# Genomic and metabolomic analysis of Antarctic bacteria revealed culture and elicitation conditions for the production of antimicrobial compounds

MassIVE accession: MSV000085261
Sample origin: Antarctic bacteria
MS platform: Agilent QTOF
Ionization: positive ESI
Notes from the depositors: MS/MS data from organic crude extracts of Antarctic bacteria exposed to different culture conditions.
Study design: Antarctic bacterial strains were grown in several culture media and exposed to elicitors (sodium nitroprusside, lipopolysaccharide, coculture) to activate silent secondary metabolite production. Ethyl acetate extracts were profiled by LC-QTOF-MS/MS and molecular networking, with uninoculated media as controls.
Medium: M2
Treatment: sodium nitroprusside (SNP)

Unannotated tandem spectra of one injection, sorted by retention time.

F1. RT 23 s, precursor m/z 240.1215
Product m/z | INTENSITY
--- | ---
57.0303 | 3
110.0583 | 7
111.0560 | 3
115.0709 | 3
196.0953 | 31
197.1019 | 12
198.0931 | 2
222.1211 | 2
224.0921 | 5
227.1115 | 1
240.1207 | 100

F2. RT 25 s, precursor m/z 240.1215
Product m/z | INTENSITY
--- | ---
69.0302 | 13
81.9861 | 2
97.0246 | 13
97.0628 | 5
98.0574 | 5
110.0650 | 15
124.0756 | 4
127.0321 | 2
136.0730 | 2
148.9864 | 4
168.0957 | 3
178.9975 | 7
180.9519 | 4
196.0961 | 32
197.0963 | 5
197.9790 | 3
200.0790 | 6
205.0399 | 5
225.0582 | 2
225.1258 | 2
226.0398 | 2
240.1201 | 100

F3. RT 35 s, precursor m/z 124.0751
Product m/z | INTENSITY
--- | ---
53.0357 | 19
55.0150 | 5
55.0523 | 7
57.9323 | 5
65.0377 | 6
69.0319 | 4
70.0240 | 6
70.0610 | 7
77.0344 | 12
79.0501 | 5
80.0479 | 20
81.0551 | 35
82.0411 | 4
82.0612 | 8
94.0632 | 7
95.0558 | 5
96.0781 | 8
98.0546 | 6
108.0425 | 18
109.0498 | 51
110.0555 | 5
124.0735 | 100

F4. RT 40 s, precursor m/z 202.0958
Product m/z | INTENSITY
--- | ---
55.0144 | 4
83.0447 | 6
84.0424 | 16
98.0565 | 4
122.0952 | 4
132.0845 | 8
145.0379 | 10
148.9869 | 7
158.0555 | 4
158.1294 | 3
160.0627 | 3
160.0939 | 3
161.0741 | 6
172.1167 | 3
174.0876 | 5
175.0835 | 6
176.0877 | 4
176.9597 | 4
177.0560 | 5
185.0642 | 4
186.1056 | 5
202.0966 | 100

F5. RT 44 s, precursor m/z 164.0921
Product m/z | INTENSITY
--- | ---
79.0256 | 10
81.0296 | 17
91.0538 | 14
94.0279 | 11
108.0386 | 15
109.0031 | 14
109.0462 | 15
110.0555 | 14
110.9975 | 11
121.0591 | 14
121.0735 | 15
122.0349 | 14
122.0565 | 20
123.0529 | 11
124.0745 | 46
138.0489 | 17
138.0905 | 21
146.0553 | 18
147.0622 | 12
148.0729 | 65
149.0744 | 27
164.0906 | 100

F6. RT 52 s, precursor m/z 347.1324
Product m/z | INTENSITY
--- | ---
196.0904 | 5
216.0952 | 6
272.0798 | 5
291.9874 | 4
303.1108 | 5
304.1164 | 100
305.1198 | 20
330.0934 | 9
332.1230 | 5

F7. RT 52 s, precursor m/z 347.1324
Product m/z | INTENSITY
--- | ---
57.0210 | 16
60.0044 | 19
69.0220 | 30
69.0320 | 15
70.9995 | 21
91.0402 | 31
103.0256 | 25
120.0642 | 19
156.0562 | 15
157.0616 | 100
158.0659 | 30
159.0774 | 24
164.0506 | 22
171.0753 | 28
187.1068 | 13
191.0826 | 20
197.0896 | 14
202.0800 | 56
216.0965 | 45
217.1011 | 21
224.0788 | 14
258.0913 | 13

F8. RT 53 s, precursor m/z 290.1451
Product m/z | INTENSITY
--- | ---
110.0452 | 12
122.0452 | 54
135.0573 | 33
150.1004 | 12
176.0522 | 81
190.9620 | 37
193.0857 | 21
197.1101 | 40
202.9926 | 31
209.0022 | 22
215.0567 | 34
237.0994 | 45
240.1437 | 14
244.1348 | 28
245.1065 | 34
248.0732 | 68
260.0040 | 35
261.9708 | 100
272.0760 | 93

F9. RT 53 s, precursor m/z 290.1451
Product m/z | INTENSITY
--- | ---
70.0154 | 45
98.9617 | 66
109.0540 | 100
111.0304 | 60
114.0757 | 42
124.0610 | 57
128.0959 | 46
137.0441 | 84
148.0588 | 41
168.0966 | 61
179.0655 | 63
190.9586 | 46
192.1276 | 42
214.0782 | 56
215.0535 | 77
226.0658 | 80
228.0846 | 43
244.0257 | 68
250.1355 | 46
272.1234 | 41
275.1215 | 75
284.0723 | 64

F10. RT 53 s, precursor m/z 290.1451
Product m/z | INTENSITY
--- | ---
56.9534 | 50
57.0581 | 39
59.0620 | 41
72.0667 | 48
82.0538 | 37
83.0601 | 38
95.0045 | 76
98.9646 | 71
131.0586 | 59
135.0273 | 39
144.0659 | 38
148.0603 | 81
157.0584 | 74
158.0812 | 100
159.0242 | 57
159.0802 | 33
174.0894 | 71
184.0585 | 39
188.0884 | 50
201.9839 | 37
203.1010 | 53
226.0922 | 46

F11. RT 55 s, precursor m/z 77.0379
Product m/z | INTENSITY
--- | ---
51.0128 | 100
51.4341 | 5
51.9750 | 6
52.0078 | 8
52.0210 | 10
53.0295 | 57
62.0062 | 7

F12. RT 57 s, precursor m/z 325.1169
Product m/z | INTENSITY
--- | ---
55.0431 | 4
56.9561 | 6
81.0187 | 5
83.0372 | 21
111.0313 | 13
122.0616 | 5
152.0243 | 6
163.0599 | 8
169.0621 | 100
243.0733 | 4
248.1182 | 5
266.0623 | 7
279.1056 | 5
283.9835 | 4
308.1347 | 4

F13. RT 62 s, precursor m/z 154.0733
Product m/z | INTENSITY
--- | ---
57.0108 | 15
66.0250 | 14
68.0403 | 16
69.0260 | 9
70.0568 | 100
77.0276 | 20
79.0464 | 14
81.0599 | 11
84.0256 | 11
85.0370 | 27
93.0597 | 25
94.0546 | 15
96.0332 | 15
97.0636 | 17
98.0440 | 16
112.0086 | 14
113.0314 | 12
113.0581 | 18
127.0470 | 58
128.0417 | 8
136.0636 | 14
138.0812 | 15

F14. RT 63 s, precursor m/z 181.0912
Product m/z | INTENSITY
--- | ---
70.0575 | 99
83.0401 | 25
120.0744 | 40
125.0054 | 27
125.0576 | 96
140.0937 | 21
152.0521 | 16
153.0454 | 35
153.0892 | 71
154.0533 | 92
155.0489 | 36
156.0607 | 22
156.0888 | 26
157.0719 | 17
164.0929 | 100
165.0956 | 25
166.1005 | 27

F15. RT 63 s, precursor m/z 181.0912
Product m/z | INTENSITY
--- | ---
70.0559 | 73
82.0553 | 9
84.0330 | 41
98.0495 | 9
107.0749 | 7
108.0686 | 7
109.0636 | 13
125.0598 | 95
126.0625 | 7
126.0820 | 7
127.0419 | 22
128.0389 | 10
128.0490 | 8
129.0379 | 8
136.0988 | 9
146.0801 | 10
151.0857 | 9
153.0489 | 11
153.0909 | 14
154.0527 | 100
155.0571 | 15
164.0919 | 18

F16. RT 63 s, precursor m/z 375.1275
Product m/z | INTENSITY
--- | ---
154.8187 | 31
175.0608 | 72
178.0704 | 33
190.0691 | 88
194.0680 | 41
206.0663 | 33
216.0461 | 43
243.0782 | 19
244.0801 | 40
277.0486 | 31
281.1492 | 18
300.0686 | 45
316.0260 | 40
316.1365 | 37
318.1221 | 17
333.2117 | 50
341.1025 | 57
346.1173 | 29
357.1104 | 100
358.1120 | 42
360.1526 | 25
361.1074 | 20

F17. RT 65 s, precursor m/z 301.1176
Product m/z | INTENSITY
--- | ---
70.0594 | 6
100.1003 | 6
111.0311 | 6
119.0580 | 7
142.1095 | 12
178.0847 | 5
190.1056 | 5
200.0187 | 6
207.0756 | 7
211.0738 | 11
212.0795 | 6
217.0894 | 8
222.0609 | 6
239.0680 | 7
241.0455 | 5
242.0645 | 7
256.0882 | 5
275.1750 | 6
283.0943 | 100
284.0874 | 21
284.1044 | 14
286.1732 | 6

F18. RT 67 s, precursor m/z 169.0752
Product m/z | INTENSITY
--- | ---
65.0356 | 29
68.0447 | 39
71.0026 | 28
75.0208 | 33
84.0397 | 37
107.0831 | 35
109.0435 | 46
109.0903 | 30
110.0272 | 41
115.0492 | 88
116.0468 | 36
116.0584 | 56
120.0496 | 33
127.0499 | 66
128.0551 | 55
130.0614 | 36
141.0648 | 74
144.0363 | 100
144.0737 | 70
145.0752 | 32
152.0557 | 33
157.0575 | 30

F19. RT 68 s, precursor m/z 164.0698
Product m/z | INTENSITY
--- | ---
53.0374 | 16
57.0325 | 16
71.0439 | 15
71.0576 | 31
93.0687 | 17
94.0394 | 21
101.0164 | 34
108.0756 | 31
109.0485 | 82
109.0750 | 17
110.0937 | 16
121.0532 | 29
122.0899 | 29
123.0644 | 28
123.0851 | 35
124.0711 | 58
134.0563 | 17
136.0721 | 20
136.0906 | 17
136.1104 | 22
146.0529 | 29
164.0659 | 100

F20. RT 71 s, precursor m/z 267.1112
Product m/z | INTENSITY
--- | ---
82.0564 | 64
115.0453 | 45
129.0451 | 70
130.0601 | 29
160.0682 | 86
167.0505 | 37
170.0714 | 15
170.1202 | 29
204.0534 | 29
207.0801 | 69
209.0768 | 40
211.0763 | 27
213.0921 | 21
220.0281 | 54
223.0750 | 81
224.0790 | 33
233.1533 | 21
239.0458 | 68
249.0433 | 24
249.0861 | 100
250.0990 | 29
252.1172 | 14

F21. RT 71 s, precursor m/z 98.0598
Product m/z | INTENSITY
--- | ---
54.0242 | 5
55.0501 | 4
56.0406 | 5
59.9581 | 6
69.0455 | 6
70.0589 | 100
71.0621 | 12
73.0037 | 4
81.0231 | 5

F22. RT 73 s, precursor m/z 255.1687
Product m/z | INTENSITY
--- | ---
69.0597 | 19
70.0579 | 16
105.0352 | 13
125.0657 | 10
130.0566 | 10
130.1164 | 100
135.0451 | 16
159.1058 | 13
163.0627 | 20
166.1192 | 9
167.1185 | 20
184.9773 | 15
186.0971 | 11
188.0668 | 12
198.0293 | 16
201.1254 | 11
210.1585 | 31
210.9433 | 11
212.9681 | 12
237.0943 | 49
237.1491 | 60
239.1532 | 14

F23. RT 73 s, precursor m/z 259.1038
Product m/z | INTENSITY
--- | ---
69.0287 | 57
105.0284 | 49
124.0730 | 27
132.0328 | 100
136.0392 | 14
150.0809 | 12
171.0806 | 21
191.0205 | 25
193.0367 | 22
205.0659 | 29
206.1067 | 33
216.0554 | 21
218.9730 | 18
226.0771 | 31
229.0699 | 35
231.9897 | 30
232.0800 | 15
232.1205 | 34
241.0819 | 25
242.1084 | 23
244.0877 | 35
244.1248 | 42

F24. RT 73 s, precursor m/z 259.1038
Product m/z | INTENSITY
--- | ---
69.0640 | 64
91.0452 | 66
93.0274 | 65
95.0411 | 82
110.0556 | 64
120.0781 | 42
123.0453 | 45
132.0618 | 54
166.1177 | 40
171.0815 | 42
174.0495 | 62
190.0580 | 41
199.1060 | 62
205.0906 | 100
213.0868 | 54
217.0085 | 43
225.0900 | 50
225.1300 | 56
226.0992 | 81
242.0124 | 43
242.1040 | 62
244.1635 | 38

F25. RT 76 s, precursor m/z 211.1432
Product m/z | INTENSITY
--- | ---
70.0598 | 100
71.0663 | 19
84.0382 | 30
86.0906 | 92
110.0633 | 14
111.0485 | 20
121.0705 | 11
155.0561 | 32
156.0315 | 8
165.0829 | 5
170.1094 | 9
183.0837 | 14
183.8246 | 6
184.1425 | 12
186.0525 | 7
186.0911 | 34
193.0695 | 12

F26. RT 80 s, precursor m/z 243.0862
Product m/z | INTENSITY
--- | ---
145.0681 | 4
149.0641 | 4
172.0835 | 54
173.0890 | 7
173.1190 | 4
198.0618 | 82
199.0660 | 8
200.0776 | 13
225.0684 | 6
243.0828 | 100

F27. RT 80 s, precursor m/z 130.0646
Product m/z | INTENSITY
--- | ---
58.0614 | 2
77.0381 | 2
86.0930 | 1
103.0496 | 2
104.0582 | 1
115.0489 | 1
117.0514 | 1
130.0616 | 100

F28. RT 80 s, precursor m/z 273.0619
Product m/z | INTENSITY
--- | ---
55.0491 | 99
68.0430 | 54
70.0600 | 100
77.0379 | 47
81.0406 | 15
90.0419 | 33
92.0501 | 43
104.0427 | 43
118.0587 | 23
127.0490 | 42
132.0748 | 53
139.0480 | 29
159.0586 | 31
176.0666 | 31
188.0499 | 12
199.0759 | 30
200.1007 | 12
206.0825 | 18
217.0410 | 27
218.0768 | 40
227.1140 | 14
246.0461 | 40

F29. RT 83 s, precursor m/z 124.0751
Product m/z | INTENSITY
--- | ---
54.0276 | 21
55.0156 | 31
67.0480 | 24
68.0453 | 21
69.0258 | 100
71.0396 | 37
78.0242 | 32
79.0491 | 25
80.0419 | 21
81.0627 | 17
82.0249 | 42
83.0479 | 42
84.0351 | 20
93.0446 | 26
96.0369 | 38
96.0714 | 18
97.0051 | 59
97.0810 | 56
98.0506 | 30
98.9540 | 28
101.0339 | 15
109.0417 | 20

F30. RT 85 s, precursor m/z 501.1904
Product m/z | INTENSITY
--- | ---
195.0548 | 2
210.1022 | 1
244.0844 | 5
259.0787 | 2
274.0984 | 1
276.0862 | 1
287.1434 | 2
314.0226 | 2
315.1018 | 1
332.1446 | 3
351.0782 | 1
372.1429 | 2
379.1292 | 3
424.1376 | 2
440.0738 | 2
441.1575 | 3
467.0545 | 2
468.1512 | 1
484.1396 | 2
485.1057 | 1
498.4507 | 1
501.1905 | 100

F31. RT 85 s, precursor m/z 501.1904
Product m/z | INTENSITY
--- | ---
101.0526 | 5
111.0384 | 3
127.0330 | 4
163.1703 | 3
209.0514 | 3
211.1453 | 4
225.0618 | 4
239.1071 | 3
279.1129 | 4
299.0989 | 6
299.1312 | 3
302.0791 | 3
311.1025 | 11
385.1415 | 6
385.1632 | 3
393.1644 | 3
397.1366 | 7
398.1413 | 3
457.1673 | 4
460.1375 | 3
461.2223 | 4
501.1888 | 100

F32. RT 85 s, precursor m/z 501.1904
Product m/z | INTENSITY
--- | ---
80.0442 | 76
81.0275 | 72
138.0495 | 44
139.0789 | 39
149.0666 | 36
159.0561 | 42
195.0569 | 47
225.0650 | 61
255.1127 | 37
262.0668 | 52
262.0863 | 37
287.1580 | 34
299.1104 | 84
310.1528 | 38
311.1064 | 100
330.1568 | 48
337.2262 | 58
348.1700 | 36
397.1445 | 51
398.1004 | 43
414.1224 | 52
501.1920 | 48

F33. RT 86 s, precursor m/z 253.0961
Product m/z | INTENSITY
--- | ---
70.0624 | 16
84.0777 | 19
86.0912 | 45
105.0648 | 86
106.0579 | 28
113.9616 | 13
141.0225 | 12
149.0855 | 11
158.0555 | 16
167.0532 | 13
172.0832 | 17
183.0892 | 11
197.0016 | 11
197.0885 | 14
210.0890 | 20
222.1048 | 16
223.0826 | 17
227.0196 | 14
228.0558 | 11
229.1257 | 14
236.0396 | 12
237.0984 | 100

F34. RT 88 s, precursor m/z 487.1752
Product m/z | INTENSITY
--- | ---
140.0673 | 2
162.0956 | 2
166.0291 | 2
211.0548 | 3
255.0731 | 2
272.0112 | 2
281.0933 | 2
297.1046 | 6
299.1087 | 5
312.0869 | 2
315.1079 | 5
352.1360 | 2
357.0703 | 2
357.0945 | 2
376.1608 | 2
383.1277 | 8
401.1389 | 5
402.1417 | 4
403.1395 | 3
425.0750 | 2
458.2232 | 2
487.1754 | 100

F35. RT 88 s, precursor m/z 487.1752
Product m/z | INTENSITY
--- | ---
103.0399 | 32
129.0671 | 32
140.0629 | 29
158.1136 | 25
179.0648 | 45
195.0640 | 88
211.0549 | 63
212.0620 | 28
213.0734 | 47
216.1436 | 26
229.0672 | 31
263.0560 | 33
274.0064 | 30
281.0993 | 28
297.0868 | 100
299.0740 | 49
299.1031 | 44
330.2172 | 27
377.1615 | 25
383.1289 | 30
401.1393 | 44
425.1013 | 36

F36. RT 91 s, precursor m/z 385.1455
Product m/z | INTENSITY
--- | ---
100.0694 | 2
121.0275 | 2
127.0281 | 2
153.0942 | 3
174.0863 | 3
176.0575 | 3
191.1069 | 3
195.0577 | 16
203.0852 | 3
209.1261 | 2
213.0698 | 30
223.0009 | 3
280.0795 | 2
281.0943 | 35
282.0950 | 9
283.1039 | 2
295.1389 | 3
299.1040 | 16
301.1087 | 2
321.0660 | 3
369.1121 | 5
385.1415 | 100

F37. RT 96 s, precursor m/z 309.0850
Product m/z | INTENSITY
--- | ---
117.0359 | 4
122.0625 | 12
123.0710 | 7
152.0657 | 9
162.0597 | 7
193.0286 | 5
194.1014 | 7
195.0855 | 4
202.0781 | 15
217.1489 | 9
249.1353 | 5
263.0810 | 14
263.1122 | 6
264.0839 | 9
265.9862 | 10
268.0912 | 6
276.1304 | 4
280.1271 | 8
291.0714 | 54
292.0764 | 9
292.1224 | 8
309.0805 | 100

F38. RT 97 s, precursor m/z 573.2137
Product m/z | INTENSITY
--- | ---
213.0639 | 2
259.1156 | 2
266.0386 | 1
281.1013 | 2
281.1826 | 1
297.0901 | 4
298.0964 | 2
299.1132 | 1
315.0963 | 5
365.1028 | 1
367.1226 | 1
383.1273 | 3
384.1393 | 1
385.1476 | 1
401.1287 | 4
403.1445 | 1
438.1805 | 1
454.1648 | 1
457.0941 | 2
469.1571 | 3
487.1754 | 2
573.2144 | 100

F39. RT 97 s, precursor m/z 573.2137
Product m/z | INTENSITY
--- | ---
107.0093 | 9
195.0614 | 39
211.0556 | 32
213.0732 | 26
229.0670 | 25
281.0907 | 49
282.0936 | 21
297.0927 | 100
298.0941 | 19
299.1212 | 19
300.1028 | 15
315.1055 | 39
383.1307 | 56
384.1299 | 15
385.1475 | 11
401.1390 | 16
402.1484 | 13
469.1720 | 33
470.1672 | 11
471.1682 | 10
487.1786 | 26
573.2198 | 23

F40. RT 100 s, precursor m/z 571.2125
Product m/z | INTENSITY
--- | ---
170.0678 | 4
197.0058 | 5
211.0455 | 7
211.0804 | 14
214.1099 | 9
281.0878 | 28
297.0790 | 11
297.1138 | 20
321.1142 | 5
367.0988 | 6
368.1371 | 3
400.1292 | 14
408.1339 | 5
409.1520 | 45
410.1540 | 26
443.1019 | 5
446.0805 | 4
449.0872 | 8
454.1653 | 8
475.1682 | 6
571.2068 | 100

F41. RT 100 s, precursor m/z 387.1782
Product m/z | INTENSITY
--- | ---
69.0242 | 17
86.0540 | 16
92.0475 | 20
103.0336 | 20
105.0604 | 100
106.0608 | 38
139.0255 | 13
147.0485 | 13
170.0667 | 19
171.0477 | 9
171.0819 | 8
173.0276 | 18
195.0198 | 11
259.1553 | 13
260.0718 | 10
269.1633 | 10
272.1216 | 10
273.1403 | 8
284.1346 | 18
345.1998 | 8
352.1306 | 12
354.1586 | 11

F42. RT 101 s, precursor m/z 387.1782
Product m/z | INTENSITY
--- | ---
55.0492 | 12
69.0266 | 17
77.0315 | 19
81.0234 | 15
85.0312 | 14
105.0612 | 100
116.0561 | 20
117.0610 | 14
121.0518 | 19
123.0688 | 16
142.1093 | 12
154.0177 | 11
157.0188 | 12
159.1006 | 13
188.0921 | 11
230.0178 | 17
252.9679 | 16
297.1436 | 11
299.0961 | 14
313.1402 | 13
341.0306 | 12
345.1711 | 12

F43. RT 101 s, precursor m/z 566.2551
Product m/z | INTENSITY
--- | ---
105.0624 | 100
113.0480 | 64
141.0587 | 17
171.0536 | 42
173.0676 | 19
257.0614 | 34
267.1037 | 29
268.1153 | 23
325.1501 | 31
326.0931 | 26
346.1559 | 18
387.1747 | 74
388.1758 | 86
430.9058 | 19
445.1531 | 32
475.1333 | 19
504.1296 | 41
531.2028 | 25
532.2024 | 60
549.2422 | 58
558.2120 | 21
566.2518 | 75

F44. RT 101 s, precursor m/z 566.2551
Product m/z | INTENSITY
--- | ---
85.0192 | 81
90.0841 | 15
105.0590 | 100
119.0424 | 35
140.0568 | 15
147.0598 | 28
155.0584 | 23
159.0509 | 16
171.0549 | 21
193.0751 | 17
204.0913 | 15
224.9996 | 19
259.0996 | 22
267.1049 | 19
281.0215 | 19
281.0850 | 19
337.0309 | 23
438.0614 | 16
447.1790 | 30
447.1969 | 22
530.1992 | 18
549.2219 | 25

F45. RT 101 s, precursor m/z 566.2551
Product m/z | INTENSITY
--- | ---
69.0247 | 83
70.0312 | 42
81.0240 | 41
87.0359 | 39
98.0888 | 23
105.0614 | 100
121.0589 | 25
167.0265 | 70
171.0659 | 38
173.0631 | 56
208.0507 | 36
223.0575 | 28
236.0742 | 22
282.1415 | 25
286.1335 | 36
304.0785 | 32
311.0228 | 24
325.0749 | 22
333.1545 | 23
372.1312 | 24
391.0849 | 24
522.2613 | 26

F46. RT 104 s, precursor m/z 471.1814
Product m/z | INTENSITY
--- | ---
70.0657 | 11
140.0731 | 11
149.1041 | 6
168.1365 | 8
176.1125 | 11
195.0541 | 6
239.1296 | 8
240.0991 | 4
269.9997 | 5
273.1560 | 11
281.0985 | 26
283.1386 | 8
299.1076 | 47
300.1003 | 6
328.0125 | 4
367.1351 | 17
374.0954 | 7
385.1436 | 6
386.1157 | 4
412.1349 | 4
453.1103 | 4
471.1840 | 100

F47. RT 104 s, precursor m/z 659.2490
Product m/z | INTENSITY
--- | ---
195.0584 | 48
211.0566 | 16
229.0642 | 15
281.0964 | 100
282.0964 | 14
297.0923 | 47
299.1064 | 20
315.0989 | 39
367.1361 | 58
368.1364 | 15
383.1304 | 33
384.1351 | 14
385.1458 | 24
401.1375 | 49
402.1404 | 12
453.1701 | 19
469.1606 | 35
487.1788 | 19
555.2057 | 22
556.2051 | 10
573.2081 | 25
659.2507 | 66

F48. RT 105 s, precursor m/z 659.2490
Product m/z | INTENSITY
--- | ---
172.0919 | 2
226.2330 | 1
263.1023 | 3
297.0870 | 2
299.1119 | 1
369.1751 | 3
383.1220 | 2
383.1421 | 2
384.1303 | 1
385.1420 | 3
402.1441 | 1
423.8156 | 1
426.0895 | 1
469.1757 | 1
487.1824 | 2
555.2099 | 2
557.2064 | 2
573.2300 | 1
642.1417 | 1
643.1498 | 1
655.9100 | 1
659.2537 | 100

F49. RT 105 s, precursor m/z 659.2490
Product m/z | INTENSITY
--- | ---
180.0956 | 14
195.0597 | 36
213.0807 | 24
281.1004 | 48
297.0911 | 64
299.1111 | 16
300.1210 | 14
315.1099 | 19
358.1062 | 15
367.1307 | 40
367.1546 | 14
383.1276 | 50
385.1507 | 14
401.1314 | 55
453.1659 | 19
469.1671 | 100
470.1647 | 25
487.1774 | 50
555.2065 | 34
556.2008 | 18
573.2182 | 26
659.2490 | 84

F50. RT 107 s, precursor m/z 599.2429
Product m/z | INTENSITY
--- | ---
55.0147 | 3
140.0627 | 3
166.0891 | 1
268.0969 | 1
354.1277 | 1
373.4425 | 1
398.1988 | 3
421.1341 | 1
437.1795 | 1
467.6755 | 1
583.2092 | 2
583.2636 | 1
599.2446 | 100

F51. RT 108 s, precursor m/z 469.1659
Product m/z | INTENSITY
--- | ---
105.0698 | 21
109.0228 | 20
119.0063 | 42
121.0604 | 44
131.0711 | 33
150.0924 | 34
169.0294 | 20
183.0649 | 19
195.0632 | 100
196.0603 | 9
219.0971 | 8
265.0482 | 16
281.0912 | 24
282.0966 | 29
290.1085 | 21
297.0869 | 62
298.1092 | 20
303.1058 | 33
320.0544 | 26
336.0588 | 16
408.1106 | 10
434.1521 | 11

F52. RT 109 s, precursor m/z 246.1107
Product m/z | INTENSITY
--- | ---
70.0340 | 44
95.0550 | 46
98.0693 | 50
121.0912 | 62
146.0977 | 26
147.1156 | 74
148.0810 | 100
148.1045 | 47
151.0831 | 56
151.1114 | 95
162.1258 | 86
176.1211 | 35
182.0487 | 56
182.0857 | 65
188.1438 | 28
190.0837 | 76
192.0567 | 38
202.1343 | 25
204.1413 | 45
221.1029 | 29
234.0916 | 61
244.0905 | 26

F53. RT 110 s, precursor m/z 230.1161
Product m/z | INTENSITY
--- | ---
88.0874 | 8
91.0528 | 8
96.0439 | 6
103.0521 | 16
107.0255 | 3
107.0472 | 10
131.0451 | 9
149.0570 | 3
159.0379 | 6
160.0856 | 4
173.0751 | 4
176.9583 | 2
184.0311 | 11
184.1081 | 50
185.1134 | 20
195.0871 | 5
204.1431 | 3
216.0864 | 6
230.1139 | 100

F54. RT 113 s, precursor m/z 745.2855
Product m/z | INTENSITY
--- | ---
211.0514 | 50
214.0733 | 42
297.0883 | 77
297.1228 | 37
299.1108 | 39
321.1198 | 47
367.1367 | 29
374.1334 | 30
379.1358 | 35
383.1372 | 59
385.1511 | 52
403.1516 | 28
469.1763 | 67
487.1833 | 22
488.2112 | 30
538.1132 | 37
555.2031 | 54
584.6347 | 21
589.2179 | 34
659.2488 | 47
701.2340 | 33
745.2870 | 100

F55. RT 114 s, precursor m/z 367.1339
Product m/z | INTENSITY
--- | ---
105.0680 | 2
152.0405 | 2
182.1478 | 3
195.0594 | 21
242.0029 | 2
269.1176 | 2
281.0968 | 35
282.0994 | 4
282.1145 | 3
351.0956 | 2
351.1591 | 1
367.1335 | 100

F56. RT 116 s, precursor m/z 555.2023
Product m/z | INTENSITY
--- | ---
117.0884 | 6
175.1326 | 4
218.0795 | 2
233.1707 | 1
246.1997 | 3
281.0974 | 4
291.2280 | 4
309.2352 | 3
349.2581 | 3
367.1419 | 3
380.2291 | 5
401.0533 | 6
411.2267 | 1
439.2067 | 2
453.1807 | 3
454.1664 | 3
523.3803 | 8
538.4869 | 2
539.2301 | 3
541.3903 | 19
552.1571 | 1
555.2037 | 100

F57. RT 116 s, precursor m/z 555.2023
Product m/z | INTENSITY
--- | ---
59.0477 | 42
117.0890 | 39
175.1306 | 33
177.1190 | 11
195.0623 | 10
211.0553 | 6
213.0723 | 7
225.0688 | 5
233.1775 | 8
242.2822 | 12
297.0920 | 14
308.0917 | 8
367.1318 | 5
368.1434 | 6
383.1301 | 7
408.1873 | 5
453.1724 | 5
471.1906 | 5
472.1777 | 6
527.2330 | 7
540.0756 | 6
555.2020 | 100

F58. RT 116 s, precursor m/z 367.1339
Product m/z | INTENSITY
--- | ---
158.0190 | 77
158.1210 | 100
215.1564 | 53
250.1266 | 22
252.0866 | 12
253.1654 | 39
257.0263 | 19
266.9935 | 68
277.0372 | 42
281.0938 | 54
324.1558 | 32
339.1419 | 33
349.2398 | 36
350.2549 | 12

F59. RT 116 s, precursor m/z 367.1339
Product m/z | INTENSITY
--- | ---
57.0363 | 37
57.0673 | 100
106.0721 | 46
111.0793 | 38
118.0621 | 29
120.0768 | 42
125.0993 | 30
129.0642 | 46
137.1066 | 45
139.1166 | 43
148.0741 | 32
152.0643 | 36
165.0784 | 51
181.1595 | 30
188.1062 | 35
208.1213 | 30
219.0970 | 46
234.0722 | 31
293.1005 | 31
321.0195 | 40
322.0794 | 46
336.0234 | 34

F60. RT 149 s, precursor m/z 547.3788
Product m/z | INTENSITY
--- | ---
244.1653 | 1
547.3838 | 100

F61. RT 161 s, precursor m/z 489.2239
Product m/z | INTENSITY
--- | ---
81.0300 | 4
105.0676 | 100
119.0483 | 15
127.0386 | 4
247.0906 | 4
263.0815 | 5
369.1628 | 11
383.1520 | 5
489.2267 | 38

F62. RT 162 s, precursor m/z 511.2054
Product m/z | INTENSITY
--- | ---
89.0565 | 75
105.0680 | 40
110.1147 | 16
159.1170 | 16
165.0643 | 53
234.1563 | 45
255.2211 | 49
256.2267 | 4
326.9570 | 12
391.1492 | 8
449.3359 | 9
483.2287 | 9
511.2071 | 100

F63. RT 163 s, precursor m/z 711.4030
Product m/z | INTENSITY
--- | ---
81.0404 | 1
83.0832 | 2
120.9645 | 2
219.8970 | 1
268.1268 | 3
449.8091 | 4
459.2439 | 2
664.2592 | 1
695.9758 | 1
697.0641 | 2
711.4088 | 100
